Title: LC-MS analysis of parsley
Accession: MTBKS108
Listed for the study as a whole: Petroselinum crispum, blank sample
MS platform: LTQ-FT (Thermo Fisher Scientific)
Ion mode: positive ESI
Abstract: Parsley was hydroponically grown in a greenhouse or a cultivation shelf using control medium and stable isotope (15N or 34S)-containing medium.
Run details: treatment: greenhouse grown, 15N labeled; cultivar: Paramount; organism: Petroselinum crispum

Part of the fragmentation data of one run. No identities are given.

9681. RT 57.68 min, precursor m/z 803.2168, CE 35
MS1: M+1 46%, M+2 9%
278.125=46,287.169=378
288.074=252,301.175=82
305.238=45,306.060=44
325.175=87,326.146=111
337.197=274,338.143=326
355.155=247,356.014=215
470.304=87,487.010=140
488.130=85,500.121=44
517.066=442,518.252=1000
774.000=172,785.100=42
785.918=106

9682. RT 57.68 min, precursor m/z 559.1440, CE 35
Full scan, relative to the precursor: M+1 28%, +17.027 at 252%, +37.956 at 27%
238.870=145,261.214=153
298.081=192,369.156=293
396.185=197,405.231=224
411.015=166,433.475=225
442.425=263,470.090=180
472.450=168,479.256=345
483.364=155,485.718=190
487.836=195,515.354=153
524.034=200,527.589=319
541.503=1000,542.399=555
543.252=266,545.297=168

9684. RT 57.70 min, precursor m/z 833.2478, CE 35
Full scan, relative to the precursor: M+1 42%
271.038=710,433.173=73
519.125=1000,585.169=79

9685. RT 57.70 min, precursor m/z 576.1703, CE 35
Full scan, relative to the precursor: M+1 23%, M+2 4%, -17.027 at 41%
165.083=49,311.162=71
343.362=55,349.368=44
378.274=52,395.283=1000
396.101=779,429.211=86
447.152=139,464.992=46
466.179=45,503.760=58
523.475=57,532.250=47
533.296=88,549.286=52
554.639=49,557.206=46
558.450=218,559.420=501
563.507=57,567.335=47

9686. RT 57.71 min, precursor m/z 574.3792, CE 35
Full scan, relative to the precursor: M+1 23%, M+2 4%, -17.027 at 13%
173.064=240,175.119=66
177.041=116,190.781=131
216.843=89,221.114=94
265.016=144,279.013=121
309.247=177,323.055=65
353.144=51,392.950=58
429.170=56,455.027=87
491.270=43,492.992=51
503.651=40,515.302=49
529.916=72,556.129=94
557.126=1000

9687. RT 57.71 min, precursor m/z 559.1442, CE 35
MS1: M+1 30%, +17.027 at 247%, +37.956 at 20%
282.264=219,323.286=329
329.272=605,367.158=271
379.406=219,402.325=225
411.348=260,414.461=298
433.154=334,434.303=457
469.673=327,471.318=288
478.375=255,500.187=441
509.676=372,510.334=557
514.306=247,516.785=1000
523.416=292,531.196=248
541.205=678,542.124=526

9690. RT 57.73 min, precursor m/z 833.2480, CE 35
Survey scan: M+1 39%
271.067=691,433.070=75
519.077=1000,585.261=61

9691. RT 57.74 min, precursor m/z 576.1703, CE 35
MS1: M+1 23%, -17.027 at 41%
213.213=55,345.065=44
395.037=650,396.095=1000
464.913=63,471.212=50
487.275=61,513.058=42
531.580=62,541.260=76
549.413=55,558.595=105
559.263=363

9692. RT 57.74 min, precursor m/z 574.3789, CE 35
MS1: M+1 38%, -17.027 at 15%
172.926=189,174.900=43
177.073=143,190.799=108
221.031=123,234.873=86
265.053=147,279.227=45
309.228=68,323.154=68
348.919=114,353.253=61
366.948=61,369.000=48
397.062=44,410.944=114
437.077=69,455.083=70
477.986=76,556.298=311
557.156=1000,565.075=89

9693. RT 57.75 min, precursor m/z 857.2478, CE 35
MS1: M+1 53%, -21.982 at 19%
271.054=1000,313.185=78
321.149=44,519.167=515
569.157=41,573.101=67
591.166=194,609.058=48
771.015=45,803.252=53
813.273=57,821.134=153
838.546=65,839.193=919

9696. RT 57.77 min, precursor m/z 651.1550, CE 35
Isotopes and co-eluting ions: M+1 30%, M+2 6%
271.007=1000,433.180=52
519.101=557,521.156=44
565.119=50

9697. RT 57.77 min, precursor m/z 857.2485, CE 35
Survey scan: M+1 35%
271.146=1000,313.152=45
321.111=57,433.000=45
501.003=49,519.160=467
555.244=47,573.285=92
591.234=192,609.264=74
771.065=48,803.137=43
813.115=86,821.166=117
839.065=923

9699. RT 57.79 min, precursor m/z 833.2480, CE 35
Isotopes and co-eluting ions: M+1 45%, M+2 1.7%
271.043=745,272.038=444
433.246=46,434.219=77
519.047=663,520.059=1000
585.422=79,586.225=129
816.231=41

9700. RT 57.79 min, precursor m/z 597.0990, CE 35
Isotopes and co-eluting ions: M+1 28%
307.183=45,311.318=63
329.380=44,388.947=91
433.123=1000,449.266=60
508.936=41,511.261=70
553.049=719,578.737=238

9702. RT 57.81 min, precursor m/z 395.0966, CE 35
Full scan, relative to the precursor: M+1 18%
118.959=48,146.960=1000
165.040=41,231.108=43
291.165=122,377.089=130

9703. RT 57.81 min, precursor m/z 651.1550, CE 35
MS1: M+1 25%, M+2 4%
271.051=1000,519.104=601
521.227=73,565.114=55

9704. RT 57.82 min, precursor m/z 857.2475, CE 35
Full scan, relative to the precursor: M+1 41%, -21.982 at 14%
271.028=955,321.113=48
433.098=47,519.131=579
573.273=83,591.222=186
609.186=66,771.008=48
803.076=51,813.034=76
821.193=152,839.144=1000

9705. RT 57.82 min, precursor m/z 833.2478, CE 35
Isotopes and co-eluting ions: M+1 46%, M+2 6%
271.048=805,272.121=556
433.178=71,434.136=73
519.097=582,520.135=1000
585.277=43,586.224=145
816.128=42

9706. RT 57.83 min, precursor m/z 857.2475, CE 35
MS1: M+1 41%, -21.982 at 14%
271.118=792,272.152=386
321.156=53,519.085=244
520.191=384,574.289=87
592.075=87,610.167=68
753.983=41,772.102=69
804.135=48,814.234=83
822.284=107,839.474=54
840.183=1000

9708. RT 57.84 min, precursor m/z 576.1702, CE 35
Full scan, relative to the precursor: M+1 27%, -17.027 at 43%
255.055=80,358.982=89
395.197=1000,557.219=105
558.194=286

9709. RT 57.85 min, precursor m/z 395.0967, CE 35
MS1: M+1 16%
118.966=40,146.960=1000
291.072=119,377.080=147

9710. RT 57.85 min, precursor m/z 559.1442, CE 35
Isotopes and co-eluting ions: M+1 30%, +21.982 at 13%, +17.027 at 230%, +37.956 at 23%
178.950=132,269.287=209
311.293=265,328.979=131
343.213=143,353.340=255
366.982=236,379.195=124
383.318=146,396.347=174
397.323=202,468.269=138
493.336=561,497.684=135
498.426=252,509.185=118
513.171=184,515.062=294
516.389=136,522.940=433
540.429=1000,541.211=705

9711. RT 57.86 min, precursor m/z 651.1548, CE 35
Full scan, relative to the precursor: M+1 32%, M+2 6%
271.073=1000,433.053=48
519.119=597,521.192=101
565.104=55

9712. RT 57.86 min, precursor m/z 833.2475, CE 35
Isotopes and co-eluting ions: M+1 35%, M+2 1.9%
271.101=875,433.088=73
519.099=1000,520.100=79
521.179=69,587.141=101

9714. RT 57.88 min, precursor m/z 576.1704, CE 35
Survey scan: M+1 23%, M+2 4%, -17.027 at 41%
394.996=1000,557.212=77
557.933=54,558.590=124

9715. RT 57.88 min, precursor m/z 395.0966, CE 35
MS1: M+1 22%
119.051=48,146.981=1000
164.981=41,231.058=42
291.141=128,377.193=132

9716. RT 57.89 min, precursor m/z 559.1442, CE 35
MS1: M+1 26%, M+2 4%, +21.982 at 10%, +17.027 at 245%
210.928=68,214.121=83
225.078=66,271.130=133
311.110=281,335.335=83
375.293=93,395.284=96
455.275=162,456.062=107
483.318=75,497.312=103
506.008=66,509.217=296
512.843=151,513.506=109
515.475=190,523.269=117
540.746=1000,541.637=226
542.349=77,550.197=207

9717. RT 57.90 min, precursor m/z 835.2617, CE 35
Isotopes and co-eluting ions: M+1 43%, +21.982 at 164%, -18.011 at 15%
271.044=797,433.083=93
519.109=1000,520.132=46
521.093=50,587.244=89

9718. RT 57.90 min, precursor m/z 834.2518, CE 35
271.028=944,272.129=597
350.108=53,433.204=58
433.989=49,519.046=805
520.071=1000,585.122=42
586.205=239,815.929=64

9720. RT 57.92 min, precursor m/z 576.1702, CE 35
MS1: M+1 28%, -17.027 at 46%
359.097=52,395.223=1000
557.346=79,558.186=109
558.826=73

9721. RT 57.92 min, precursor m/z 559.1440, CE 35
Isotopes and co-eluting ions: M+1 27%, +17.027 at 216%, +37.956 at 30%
260.973=107,275.206=117
297.281=143,307.154=90
309.363=123,325.338=151
337.321=110,353.715=93
374.212=90,389.301=113
481.149=159,495.184=202
499.819=105,511.279=96
513.213=207,515.385=251
523.424=108,540.287=405
541.210=1000,542.405=187
549.501=200,550.193=192

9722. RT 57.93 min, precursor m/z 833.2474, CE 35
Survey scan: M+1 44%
271.047=850,433.144=88
519.073=1000,587.287=68

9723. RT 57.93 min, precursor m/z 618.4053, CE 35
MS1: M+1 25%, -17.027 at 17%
190.944=75,234.980=101
253.287=111,303.191=114
309.153=177,353.151=82
380.323=80,404.932=98
405.992=156,411.036=125
452.158=87,455.228=82
476.450=86,499.393=125
516.622=116,574.425=199
582.616=373,583.611=97
587.342=237,599.319=104
600.450=729,601.284=1000

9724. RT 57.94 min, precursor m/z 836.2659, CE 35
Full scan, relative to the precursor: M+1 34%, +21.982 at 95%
271.015=824,272.152=620
432.975=47,434.167=75
519.087=550,520.115=1000
588.251=107,818.254=83

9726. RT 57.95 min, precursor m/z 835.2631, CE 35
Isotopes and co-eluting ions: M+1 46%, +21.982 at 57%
271.064=963,272.091=580
433.052=86,434.173=91
519.242=926,520.114=1000
587.289=48,588.323=100
818.261=59

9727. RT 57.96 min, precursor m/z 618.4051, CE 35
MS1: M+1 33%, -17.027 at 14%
190.973=102,221.149=125
234.876=110,264.906=245
278.851=99,309.227=158
322.916=146,338.996=112
367.087=143,406.363=98
411.160=154,424.835=183
437.280=91,454.433=86
471.236=110,548.477=175
556.263=137,573.949=81
582.653=78,599.841=214
600.575=857,601.386=1000

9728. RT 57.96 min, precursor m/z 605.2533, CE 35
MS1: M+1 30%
451.142=164,515.331=46
543.364=302,559.307=58
561.149=50,569.297=336
587.221=1000

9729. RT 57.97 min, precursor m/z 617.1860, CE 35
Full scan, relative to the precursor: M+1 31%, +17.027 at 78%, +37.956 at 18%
237.094=74,277.112=95
329.310=72,401.279=107
405.117=74,447.318=74
455.393=85,484.342=93
509.457=112,525.699=196
535.165=141,555.430=201
556.878=82,572.704=165
573.451=540,574.892=78
579.990=88,585.257=185
589.409=109,598.627=138
599.232=1000,607.647=100

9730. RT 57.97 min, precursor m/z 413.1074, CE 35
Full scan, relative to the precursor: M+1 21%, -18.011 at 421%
233.135=41,255.244=42
307.346=47,324.092=68
330.309=46,337.797=79
339.243=47,341.183=42
353.270=173,363.903=40
370.896=61,376.409=61
377.396=66,380.230=41
394.437=367,395.217=1000
396.005=45,404.885=84

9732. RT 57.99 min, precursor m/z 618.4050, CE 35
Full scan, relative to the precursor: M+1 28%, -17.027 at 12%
191.098=145,216.874=83
221.125=93,234.779=155
260.867=116,265.045=79
278.758=141,308.920=93
310.275=59,353.208=78
366.858=86,377.356=93
392.989=79,395.049=71
410.963=78,429.122=63
502.549=96,537.226=81
556.325=72,585.992=65
600.250=423,601.165=1000

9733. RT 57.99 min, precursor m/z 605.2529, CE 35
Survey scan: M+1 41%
451.222=164,515.333=51
543.263=285,559.253=47
561.379=51,569.194=327
587.211=1000

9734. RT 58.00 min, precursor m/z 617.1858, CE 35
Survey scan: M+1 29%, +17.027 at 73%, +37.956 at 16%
265.263=60,405.086=256
409.093=72,437.198=55
441.996=51,443.303=116
452.251=157,454.702=141
455.423=151,480.044=51
493.170=51,494.802=68
503.137=50,517.555=54
542.801=155,572.666=245
573.464=238,575.206=55
585.053=295,598.023=65
599.246=1000,601.254=73

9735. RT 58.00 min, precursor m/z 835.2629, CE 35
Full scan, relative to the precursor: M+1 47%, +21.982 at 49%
271.000=962,272.134=606
433.057=87,434.138=69
475.995=50,519.075=630
520.098=1000,588.235=87
750.216=65,818.264=51

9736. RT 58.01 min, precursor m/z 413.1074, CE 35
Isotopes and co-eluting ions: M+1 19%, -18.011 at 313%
165.058=55,206.971=49
220.833=63,270.256=60
281.012=52,291.160=59
299.175=63,301.217=82
311.262=85,325.142=66
328.049=77,354.907=124
358.408=55,367.061=141
371.373=67,377.009=65
385.116=90,389.401=118
394.183=268,395.283=1000
397.188=151,404.440=104

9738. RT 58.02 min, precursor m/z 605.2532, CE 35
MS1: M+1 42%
451.156=174,515.322=57
543.234=298,559.261=46
561.302=41,569.326=357
587.159=1000

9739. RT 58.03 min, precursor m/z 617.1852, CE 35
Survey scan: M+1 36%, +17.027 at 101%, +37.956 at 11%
207.184=79,251.023=86
255.291=160,363.061=257
389.351=90,397.022=99
441.274=98,453.158=323
453.879=127,455.209=104
463.518=93,465.812=270
469.214=136,471.132=156
529.855=133,542.882=208
563.158=115,571.366=111
573.287=599,596.817=94
598.292=120,599.389=1000

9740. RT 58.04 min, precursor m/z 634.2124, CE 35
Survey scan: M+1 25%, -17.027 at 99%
233.171=132,271.100=293
302.369=162,425.723=77
435.018=111,450.284=134
452.828=433,483.687=104
486.246=103,499.179=88
520.252=85,534.190=125
537.612=484,548.472=77
570.179=135,580.002=156
589.950=311,598.569=164
599.485=89,615.694=892
616.462=1000,617.203=349

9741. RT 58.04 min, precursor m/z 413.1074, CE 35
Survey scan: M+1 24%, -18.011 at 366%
212.959=42,225.264=55
236.956=40,239.093=72
247.245=44,281.302=43
293.290=57,299.060=44
301.031=50,313.074=41
324.025=49,325.243=102
340.251=83,355.436=87
368.663=41,377.381=101
394.355=252,395.305=1000
396.828=43,398.084=46
404.236=70

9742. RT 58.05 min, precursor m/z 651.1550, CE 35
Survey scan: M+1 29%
271.090=1000,272.163=941
434.151=51,519.247=309
520.112=872,521.162=44
522.079=41,566.255=90
634.321=72

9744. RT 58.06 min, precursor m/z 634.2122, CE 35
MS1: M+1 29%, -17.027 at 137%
231.160=101,249.160=122
255.227=83,291.824=109
301.237=94,318.101=83
352.416=141,452.553=314
453.302=380,475.545=105
498.024=101,508.307=134
513.210=144,521.174=83
543.711=97,552.213=101
579.725=122,590.124=684
599.550=87,607.385=98
615.433=349,616.481=1000

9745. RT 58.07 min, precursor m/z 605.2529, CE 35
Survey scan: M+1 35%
451.158=49,452.180=124
516.284=54,544.283=277
560.329=53,570.278=304
588.140=1000

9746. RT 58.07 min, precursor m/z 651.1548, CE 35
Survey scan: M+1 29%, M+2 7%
271.059=901,272.040=1000
434.145=60,476.078=46
519.038=232,520.188=891
521.367=51,566.193=67
633.418=42

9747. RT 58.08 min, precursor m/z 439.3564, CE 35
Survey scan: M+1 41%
189.207=60,191.128=1000
201.052=102,203.195=320
205.198=59,217.186=103
231.252=104,245.301=72
247.149=55,249.087=137
393.444=317,421.250=211

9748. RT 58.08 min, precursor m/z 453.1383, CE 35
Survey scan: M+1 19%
144.904=44,146.996=1000
164.925=103,205.179=43
217.216=97,231.000=107
255.065=196,271.003=105
282.211=43,291.091=535
295.150=52,309.224=73
314.996=46,365.219=89
379.453=97,381.128=64
409.222=77,417.330=60
425.261=45,429.209=43
434.302=121,435.124=615

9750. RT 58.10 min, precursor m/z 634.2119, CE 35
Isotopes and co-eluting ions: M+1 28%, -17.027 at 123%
185.987=105,249.041=205
270.770=86,273.254=123
341.117=90,405.340=190
408.320=136,430.956=94
452.679=355,453.301=341
463.674=123,498.488=117
534.063=127,548.390=114
550.294=135,562.385=97
572.244=216,580.648=86
589.388=505,590.277=187
616.454=1000,617.333=157

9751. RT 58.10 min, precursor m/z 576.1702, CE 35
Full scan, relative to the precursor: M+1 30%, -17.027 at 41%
271.154=50,275.066=49
293.271=42,297.137=41
311.287=69,358.786=68
383.459=43,395.206=702
396.196=1000,407.382=157
431.809=43,439.264=84
445.440=67,454.289=92
496.219=84,503.328=100
504.230=58,530.980=97
541.266=101,542.065=43
559.152=724,559.918=61

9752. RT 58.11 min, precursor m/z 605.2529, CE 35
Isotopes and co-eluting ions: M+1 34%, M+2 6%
451.208=46,452.257=107
543.541=40,544.241=239
560.360=45,570.237=299
588.174=1000

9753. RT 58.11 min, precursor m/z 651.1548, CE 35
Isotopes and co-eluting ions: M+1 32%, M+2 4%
271.067=896,272.151=927
404.126=40,434.165=77
519.215=281,520.124=1000
566.092=89,634.012=63

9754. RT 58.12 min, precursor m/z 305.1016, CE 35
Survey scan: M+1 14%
202.993=1000

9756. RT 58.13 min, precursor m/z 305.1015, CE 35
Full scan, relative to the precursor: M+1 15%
203.005=1000
